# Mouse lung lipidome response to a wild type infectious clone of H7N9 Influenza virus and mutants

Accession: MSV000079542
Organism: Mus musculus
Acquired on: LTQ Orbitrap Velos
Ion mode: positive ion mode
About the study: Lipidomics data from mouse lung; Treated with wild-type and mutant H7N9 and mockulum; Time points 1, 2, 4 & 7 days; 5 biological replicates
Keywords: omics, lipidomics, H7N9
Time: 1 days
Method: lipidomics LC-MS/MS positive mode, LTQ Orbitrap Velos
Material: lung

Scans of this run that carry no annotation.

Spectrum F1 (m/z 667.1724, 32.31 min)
184.072 10
223.050 3
271.204 4
272.206 4
279.113 5
335.174 5
336.179 7
453.121 5
454.126 4
509.181 14
510.185 34
566.248 9
621.310 6
622.310 100

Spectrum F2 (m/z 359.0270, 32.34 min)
151.182 18
243.756 15
249.059 18
269.075 46
269.983 18
271.090 46
285.267 25
295.360 18
296.789 18
299.067 35
301.092 17
303.164 22
313.150 64
314.197 75
315.225 15
340.209 52
341.232 100
342.321 33

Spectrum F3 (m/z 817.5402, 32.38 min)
183.969 10
337.217 3
457.250 4
479.210 4
481.308 3
505.218 7
526.354 4
632.469 27
688.358 100
744.274 60
757.594 4
781.518 4
798.752 7
799.600 38
800.627 16

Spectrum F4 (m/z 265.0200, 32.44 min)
99.104 5
123.066 5
149.126 6
151.124 5
155.058 6
175.091 5
177.198 6
192.834 4
203.106 11
205.082 8
207.160 14
209.213 9
219.198 6
221.250 8
223.040 4
229.214 9
247.153 100
248.076 4

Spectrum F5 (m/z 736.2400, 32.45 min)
183.957 100
184.964 15
357.060 8
373.115 9
374.043 9
375.030 14
431.046 11
432.128 16
433.140 29
434.116 12
435.061 16
447.135 12
448.120 10
449.056 27
450.070 17
451.165 8
673.099 24
718.631 11

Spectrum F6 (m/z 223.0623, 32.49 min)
177.047 18
205.155 11
206.956 100
209.005 4

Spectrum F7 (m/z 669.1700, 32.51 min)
431.207 10
484.496 28
545.521 9
549.490 15
551.211 10
571.499 89
587.582 14
595.518 13
605.741 14
606.656 9
609.334 15
610.490 100
613.351 57
623.482 25
624.390 65
650.536 11
651.474 28
652.712 20

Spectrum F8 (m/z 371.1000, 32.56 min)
116.968 14
195.035 100
268.949 8
285.008 17
310.995 10
314.186 3
329.006 10
353.042 4
355.068 18

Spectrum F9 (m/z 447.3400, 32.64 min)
85.081 7
99.023 8
141.072 35
148.985 4
289.069 49
307.205 18
343.105 5
429.275 9
431.060 100

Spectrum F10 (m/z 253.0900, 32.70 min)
137.079 4
151.100 7
168.960 8
174.972 6
193.034 13
195.046 52
197.050 6
207.098 13
211.046 72
217.190 28
225.204 5
235.154 100
236.226 5

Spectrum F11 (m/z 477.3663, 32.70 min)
94.103 92
113.077 86
115.845 86
314.371 100

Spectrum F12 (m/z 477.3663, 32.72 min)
151.063 5
154.998 6
213.046 14
285.276 5
365.343 14
393.260 7
403.306 9
414.300 14
417.360 12
419.374 13
430.811 9
432.355 77
435.262 6
441.404 7
443.366 10
445.258 6
459.401 100
460.250 25

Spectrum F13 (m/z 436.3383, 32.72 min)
98.984 17
100.112 66
149.022 14
212.106 10
324.230 100

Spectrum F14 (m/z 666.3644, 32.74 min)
184.073 4
223.051 3
271.204 7
279.113 9
335.175 10
433.152 6
453.120 8
509.182 39
565.245 12
621.307 100

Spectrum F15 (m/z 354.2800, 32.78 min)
103.076 100
175.047 71
267.039 12
336.296 10
337.247 37

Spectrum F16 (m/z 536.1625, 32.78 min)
149.044 56
167.055 12
221.083 12
223.062 10
225.042 4
239.094 6
281.050 76
299.060 100
326.964 6
341.016 9
344.975 23
359.027 16
415.035 45

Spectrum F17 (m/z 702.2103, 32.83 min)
207.163 6
223.008 28
281.064 6
297.126 9
341.041 10
355.018 41
355.953 7
371.143 60
371.919 5
429.095 100
445.091 87
463.175 10
503.111 6
651.073 6
665.848 9
667.093 88
683.804 8
684.682 8

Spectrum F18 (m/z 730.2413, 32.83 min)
206.953 8
223.013 13
266.890 3
281.026 15
297.011 15
314.981 6
341.087 8
355.033 46
371.056 56
429.093 100
445.109 98
519.178 9
589.557 6
651.065 4
665.811 3
667.189 35
670.406 3

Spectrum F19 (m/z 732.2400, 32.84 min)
184.023 100
223.103 10
297.096 13
299.128 9
355.136 22
356.132 17
357.080 28
371.155 23
372.213 17
373.132 39
429.130 36
430.068 33
431.182 74
445.169 47
446.223 27
447.140 62
521.204 13
669.151 50

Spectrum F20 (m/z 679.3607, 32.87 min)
184.003 49
317.988 16
494.452 19
538.530 14
543.214 12
575.265 32
581.559 16
605.528 14
615.864 17
619.594 23
621.499 20
633.626 20
634.622 28
635.716 15
643.381 14
660.607 22
661.497 100
662.508 85

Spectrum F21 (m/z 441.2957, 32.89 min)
129.075 22
267.306 24
269.274 70
283.278 44
287.317 21
301.207 14
315.268 35
316.273 16
367.268 13
378.336 15
381.395 32
383.221 15
384.374 18
385.277 89
396.476 24
422.506 16
423.384 100
424.343 38

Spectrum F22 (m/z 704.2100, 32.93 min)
184.012 56
224.025 11
355.167 12
370.987 17
371.998 16
373.134 30
431.226 46
445.103 19
447.203 43
521.219 12
619.520 16
622.516 18
644.247 14
653.034 21
668.869 100
685.744 33
686.651 79
687.547 20

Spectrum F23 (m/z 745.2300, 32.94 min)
184.051 70
325.025 16
382.277 17
416.166 21
430.180 32
562.846 25
580.179 18
596.220 20
602.718 22
647.612 45
673.500 31
685.550 90
686.584 84
687.629 24
691.626 20
710.216 22
726.674 23
727.695 100

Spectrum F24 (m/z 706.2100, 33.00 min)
184.041 100
431.010 3
517.398 3
521.481 5
661.558 3
670.432 5
688.441 12

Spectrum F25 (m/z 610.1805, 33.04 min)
149.044 16
167.054 3
221.083 25
239.094 13
266.998 4
281.050 14
285.008 29
299.060 18
344.975 5
355.068 100
400.984 10
415.035 10
418.993 7

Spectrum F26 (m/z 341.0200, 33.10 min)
111.106 7
155.096 7
193.195 11
209.126 10
211.163 11
267.215 27
283.064 10
285.232 14
295.230 22
296.245 9
297.194 7
298.303 10
299.296 27
305.262 15
322.367 15
323.210 100
325.057 22
326.098 31

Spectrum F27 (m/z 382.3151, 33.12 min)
103.020 100
174.981 43
322.107 6
337.299 23
346.308 6
347.263 8
364.288 39
365.125 8

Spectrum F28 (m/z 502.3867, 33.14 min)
264.311 7
280.953 11
313.142 28
369.291 11
370.319 45
415.031 13
421.239 12
425.439 13
426.270 100
439.318 21
444.448 9
455.405 13
456.538 9
457.316 21
466.158 8
467.135 7
484.288 44
485.279 84

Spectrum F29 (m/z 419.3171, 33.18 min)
71.089 7
85.120 16
113.058 8
127.048 54
141.026 12
148.938 15
261.040 24
275.053 100
289.051 23
293.125 20
307.071 4
401.313 3

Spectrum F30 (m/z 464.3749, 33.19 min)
96.992 11
100.111 24
143.851 15
149.022 100
156.883 13
186.177 11
197.874 11
200.088 11
212.786 11
225.768 12
227.057 11
264.269 39
321.842 12
393.450 11
464.379 25

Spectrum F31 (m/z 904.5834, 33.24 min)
598.713 40
599.553 95
603.603 31
645.596 84
714.424 28
719.650 30
803.558 28
804.411 27
816.606 99
817.667 77
818.872 34
819.556 34
844.599 42
846.724 53
872.647 25
885.931 30
886.717 100
887.750 85

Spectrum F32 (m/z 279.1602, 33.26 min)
148.988 17
167.068 9
205.002 100
221.149 4
223.197 4
243.240 6
261.153 25

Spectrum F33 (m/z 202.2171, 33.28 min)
140.981 5
142.169 100
143.149 5
145.119 9
146.188 8
161.046 24
168.045 4
174.165 4
185.133 72

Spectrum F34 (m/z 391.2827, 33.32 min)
71.091 11
113.097 32
148.987 100
167.008 24
261.070 23
279.153 95
373.317 7

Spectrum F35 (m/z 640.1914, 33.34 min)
280.962 100
297.063 78
299.082 29
355.106 36
371.072 35
445.096 35
455.330 45
475.053 25
535.055 53
576.660 23
577.508 56
583.384 66
584.362 29
594.428 30
595.311 79
621.548 43
622.495 60
623.386 34

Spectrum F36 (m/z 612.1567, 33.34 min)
149.044 20
221.083 29
223.079 13
239.094 14
281.050 14
283.047 8
285.009 25
286.009 11
287.005 23
299.060 17
300.061 7
301.057 13
355.068 57
356.069 34
357.066 100
402.981 16
417.034 11
420.992 9

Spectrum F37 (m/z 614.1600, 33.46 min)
281.022 21
282.042 6
283.018 18
297.045 12
298.084 9
299.033 15
300.058 7
300.964 13
355.183 7
356.080 5
357.106 31
358.174 5
359.102 9
371.053 11
373.103 22
551.478 8
596.034 10
597.100 100

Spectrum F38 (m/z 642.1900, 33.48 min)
281.049 56
282.186 33
283.119 55
297.120 34
298.048 26
299.098 47
301.164 18
355.168 33
357.112 41
371.230 36
373.236 41
537.159 29
579.376 23
584.498 19
597.045 100
623.573 63
624.657 53
625.600 32

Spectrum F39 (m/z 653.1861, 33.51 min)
341.367 16
391.072 41
397.263 11
417.149 11
447.253 100
468.356 24
559.470 14
589.578 20
590.585 27
593.317 16
597.275 57
607.612 15
608.553 13
623.314 11
634.617 17
635.450 47
636.512 18
637.218 25

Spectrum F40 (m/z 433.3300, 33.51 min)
98.984 100
149.023 20
186.994 4
208.952 21
210.949 25
212.946 3
313.273 5
320.917 3

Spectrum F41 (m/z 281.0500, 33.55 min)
123.133 8
139.121 5
153.178 4
155.122 3
193.158 5
207.248 8
221.210 29
223.177 7
235.241 14
237.229 5
239.252 7
245.274 17
263.139 100
263.986 16

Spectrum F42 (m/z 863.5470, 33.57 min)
350.287 42
495.307 17
553.494 18
568.505 18
604.781 18
660.700 17
678.723 60
730.751 16
733.565 20
765.652 32
776.714 100
778.583 21
784.107 16
787.569 31
803.652 41
804.627 47
805.767 28
845.747 56

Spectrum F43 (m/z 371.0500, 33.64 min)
116.968 15
195.035 100
268.949 8
310.996 10
329.006 11
353.042 4
371.053 6

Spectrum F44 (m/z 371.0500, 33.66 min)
129.023 21
146.976 15
195.041 20
241.089 23
259.214 61
268.304 4
269.112 3
294.988 10
310.956 8
313.136 3
325.216 8
326.269 6
329.003 100
352.378 4
353.133 26
354.165 4
355.065 92

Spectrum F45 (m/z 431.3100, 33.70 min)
98.984 100
125.132 6
149.023 12
149.044 5
208.952 39
210.949 16
311.292 4
320.918 6
341.016 4
343.014 14
359.028 4
360.028 3
361.024 27

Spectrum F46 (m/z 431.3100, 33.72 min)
99.074 16
125.073 78
141.063 38
208.976 10
210.940 10
237.048 25
273.153 35
289.067 63
291.156 11
307.140 61
311.374 10
318.889 48
320.912 100
341.091 15
342.046 10
342.990 79
344.014 9
413.341 28

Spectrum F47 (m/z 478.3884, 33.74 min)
97.953 43
100.111 100
127.110 55
149.023 84
152.992 49
190.207 56
352.220 51

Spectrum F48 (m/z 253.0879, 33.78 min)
111.076 5
123.101 4
169.117 6
179.131 4
193.087 19
194.950 61
197.072 11
207.231 8
210.184 3
210.971 60
217.195 19
225.160 4
235.174 100

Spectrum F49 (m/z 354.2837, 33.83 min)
103.062 100
175.062 78
266.966 6
336.334 8
337.263 33

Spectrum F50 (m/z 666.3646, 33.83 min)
147.116 5
184.072 4
215.142 6
223.051 22
244.996 3
271.205 10
279.113 22
297.122 3
335.175 6
377.089 5
397.057 5
433.152 29
453.120 24
509.182 53
565.247 5
621.307 100

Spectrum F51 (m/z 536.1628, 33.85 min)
147.065 3
149.044 53
167.055 12
221.083 13
223.062 8
225.042 4
239.093 6
281.050 74
299.060 100
326.965 6
341.017 10
344.975 24
359.027 16
415.035 47
424.210 7

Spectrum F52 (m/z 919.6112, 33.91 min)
521.473 27
546.137 24
591.811 47
603.800 25
637.606 48
655.165 24
659.393 31
726.224 27
735.388 38
757.732 68
770.681 60
781.686 28
808.811 29
856.422 43
859.569 34
876.150 39
889.480 49
901.825 100

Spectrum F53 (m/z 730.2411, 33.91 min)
117.953 5
150.999 6
157.030 5
184.072 100
219.831 5
266.913 5
272.079 6
277.216 10
331.149 5
341.019 6
355.065 6
558.894 6
589.483 18
652.558 5
695.681 5

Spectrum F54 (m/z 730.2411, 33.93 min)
183.988 16
206.935 8
223.002 14
281.020 20
297.138 8
341.086 8
355.055 53
371.085 67
429.093 99
445.099 100
519.144 25
589.533 70
632.612 10
667.078 53
670.620 9
711.914 8
712.678 15
713.821 8

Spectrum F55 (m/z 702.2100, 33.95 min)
223.043 26
297.181 15
339.383 14
355.092 27
364.434 35
371.189 23
429.259 29
445.100 72
503.399 44
561.434 18
604.631 28
642.301 25
651.006 17
667.198 49
670.630 14
683.907 47
684.645 89
685.582 100

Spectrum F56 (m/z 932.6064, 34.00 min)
287.051 14
394.329 11
580.415 13
594.099 12
619.542 13
630.601 15
791.631 10
792.754 11
800.640 17
845.587 22
850.741 12
872.849 23
873.656 26
874.582 19
888.477 21
896.686 21
901.932 10
914.824 100

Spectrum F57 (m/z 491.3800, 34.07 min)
151.132 8
361.211 6
374.419 8
401.032 6
403.162 24
404.103 6
417.341 12
426.273 6
428.346 6
430.668 6
431.390 23
433.304 16
435.276 11
445.518 9
446.380 18
449.328 7
473.410 100
474.313 19

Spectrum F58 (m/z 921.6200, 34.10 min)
297.069 22
368.662 39
427.861 30
449.281 35
473.255 24
535.431 26
551.499 25
619.356 24
635.351 28
750.181 78
783.639 39
789.565 28
845.782 22
863.668 36
885.391 30
886.946 28
903.811 100
904.608 61

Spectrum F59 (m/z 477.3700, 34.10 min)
95.086 67
104.939 35
171.118 37
195.803 39
197.076 49
247.074 40
261.990 33
269.092 34
361.893 35
432.317 40
441.331 100

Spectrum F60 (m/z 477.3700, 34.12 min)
211.137 4
295.105 4
403.255 3
414.368 5
417.431 9
419.340 12
421.268 4
431.315 14
432.411 100
441.448 19
459.429 41
460.327 12

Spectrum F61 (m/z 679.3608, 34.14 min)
184.074 66
373.300 16
423.121 17
492.688 33
494.599 19
514.898 18
538.360 16
563.656 24
581.495 26
615.930 17
619.443 38
621.548 36
633.658 19
634.544 36
643.162 32
661.014 75
661.633 100
662.568 50

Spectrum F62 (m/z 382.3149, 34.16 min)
103.028 100
175.085 52
304.170 3
319.211 4
323.381 5
324.320 4
326.238 8
337.147 26
339.288 3
346.211 5
347.300 11
364.300 40
365.289 15

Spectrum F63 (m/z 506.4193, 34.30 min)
155.048 14
265.299 5
303.134 5
307.246 6
419.370 15
420.282 4
425.340 7
430.481 5
433.313 4
443.398 12
448.310 4
460.288 6
461.445 100
462.421 5
471.099 7
488.390 26
489.361 17
497.716 6

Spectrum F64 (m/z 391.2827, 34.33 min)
71.088 13
113.091 30
148.977 96
166.951 21
261.085 18
279.123 100
373.281 8

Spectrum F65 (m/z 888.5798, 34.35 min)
441.211 15
455.269 18
456.324 46
703.656 85
731.636 16
770.562 15
785.324 16
800.512 100
801.641 84
819.700 12
826.746 11
828.599 38
829.624 17
830.581 25
832.474 17
856.667 22
857.555 30
870.601 76

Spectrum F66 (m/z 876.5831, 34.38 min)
575.435 8
576.582 11
577.623 100
603.727 39
606.301 11
689.457 11
691.662 26
694.423 13
750.854 8
771.633 25
778.873 9
789.471 51
791.696 38
817.056 20
818.608 14
831.552 12
858.697 27
859.536 18

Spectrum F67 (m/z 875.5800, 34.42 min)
552.437 30
601.562 19
630.311 18
690.664 100
756.680 20
770.557 58
771.539 16
787.473 37
788.451 21
789.402 25
790.640 28
815.618 40
817.540 48
830.511 54
843.572 36
844.693 18
857.357 48
858.669 49

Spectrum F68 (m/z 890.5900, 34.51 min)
512.467 12
583.731 14
585.638 14
603.801 12
651.571 13
687.737 13
705.660 100
754.674 13
801.874 20
802.648 51
803.578 48
804.620 15
808.639 20
832.642 18
858.859 15
859.796 32
872.727 90
873.809 26

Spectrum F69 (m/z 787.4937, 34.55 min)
183.948 51
217.132 10
219.137 21
351.143 8
468.246 12
476.291 9
523.528 10
524.384 36
568.366 13
569.498 25
601.599 7
602.574 26
630.217 7
689.600 15
727.645 8
729.645 12
751.545 8
769.531 100

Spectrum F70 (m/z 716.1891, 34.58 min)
371.212 4
489.013 3
505.085 20
563.150 3
579.232 6
628.684 3
637.180 8
653.148 100
698.310 12
699.505 6

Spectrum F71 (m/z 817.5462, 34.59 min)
107.049 5
163.111 15
176.992 11
184.072 100
185.076 12
195.002 26
217.158 5
219.173 21
313.272 22
336.193 8
385.273 9
407.253 6
415.221 17
425.266 7
433.231 58
487.220 25
505.230 62
645.474 5

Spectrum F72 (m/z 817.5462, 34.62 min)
184.028 10
219.066 8
415.334 7
433.274 37
487.257 10
505.232 62
506.245 6
573.630 14
576.292 57
599.481 6
600.644 7
632.340 70
645.589 22
688.473 18
757.521 8
772.564 11
799.493 100
800.522 32

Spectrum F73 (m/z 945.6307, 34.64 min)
219.270 27
362.203 54
468.337 24
496.329 39
552.367 56
580.368 24
591.284 14
592.279 83
658.516 14
714.529 21
770.555 100
844.477 12
885.675 30
887.861 12
900.702 92
902.309 24
927.760 30
936.957 17

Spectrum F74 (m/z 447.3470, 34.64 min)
115.148 5
123.081 6
125.961 5
149.023 100
204.828 4
215.748 4
219.745 5
290.791 5
355.872 5
361.023 10
411.092 6
